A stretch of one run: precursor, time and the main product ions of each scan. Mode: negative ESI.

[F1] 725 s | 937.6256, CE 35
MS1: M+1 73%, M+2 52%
108.958 4
119.912 6
141.948 5
343.124 8
495.073 7
760.530 13
892.622 100

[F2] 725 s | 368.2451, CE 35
110.077 36
117.928 35
224.076 64
296.097 48
324.092 100
362.056 34

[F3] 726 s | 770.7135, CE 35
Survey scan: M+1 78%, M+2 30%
97.938 34
119.111 39
151.957 42
203.078 61
272.210 73
304.912 100
306.019 55
311.367 64
325.199 56
364.244 54
373.299 69

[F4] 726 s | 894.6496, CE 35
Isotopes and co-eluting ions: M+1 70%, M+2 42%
101.870 60
123.029 98
138.958 72
156.099 78
184.095 91
215.207 92
354.959 99
431.785 87
447.958 91
506.235 100

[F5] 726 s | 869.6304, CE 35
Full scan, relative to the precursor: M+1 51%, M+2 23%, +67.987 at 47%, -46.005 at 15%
121.926 64
162.076 69
249.010 83
304.210 100
331.984 89
385.190 80
508.130 92
705.731 93
858.444 100

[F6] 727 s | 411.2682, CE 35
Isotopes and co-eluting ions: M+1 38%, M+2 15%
64.077 66
78.918 100
100.960 74
127.154 77

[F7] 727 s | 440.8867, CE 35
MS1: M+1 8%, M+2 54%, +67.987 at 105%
70.088 6
113.905 6
136.945 5
146.960 33
158.984 5
168.919 6
174.955 100
304.913 100

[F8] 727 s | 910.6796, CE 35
116.060 60
119.878 80
157.810 83
197.068 92
222.208 100
719.578 97

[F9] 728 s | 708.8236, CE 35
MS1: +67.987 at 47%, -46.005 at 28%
122.963 67
164.927 99
165.953 57
174.956 100
232.913 59
272.801 52
276.224 60
349.205 62
364.248 59
368.891 84
403.452 64
509.574 63
524.992 66
611.904 54

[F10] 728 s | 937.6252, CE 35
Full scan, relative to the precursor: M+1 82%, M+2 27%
108.970 4
200.940 5
221.156 6
224.942 6
261.250 6
365.790 6
482.855 6
532.213 6
765.427 6
876.599 6
892.622 100

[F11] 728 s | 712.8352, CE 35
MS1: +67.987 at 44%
91.990 15
137.181 16
159.089 17
174.956 49
304.915 100
305.081 14
317.847 17
337.812 15
361.881 17
372.902 22
400.078 16
403.686 16
409.250 21
440.890 31
516.548 16
610.919 20
627.277 18

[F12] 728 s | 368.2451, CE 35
92.000 36
122.995 34
132.985 35
139.876 30
200.039 35
202.835 37
224.077 37
296.096 71
324.093 100
346.660 35

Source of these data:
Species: Homo sapiens
Instrument: Obitrap ID-X Tribrid
Clinical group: deceased body donor
Time: 834 days post-mortem
Method: HILIC, negative ESI, metabolomics
Material: tibial bone
Decomposition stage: Skeletonised
Study: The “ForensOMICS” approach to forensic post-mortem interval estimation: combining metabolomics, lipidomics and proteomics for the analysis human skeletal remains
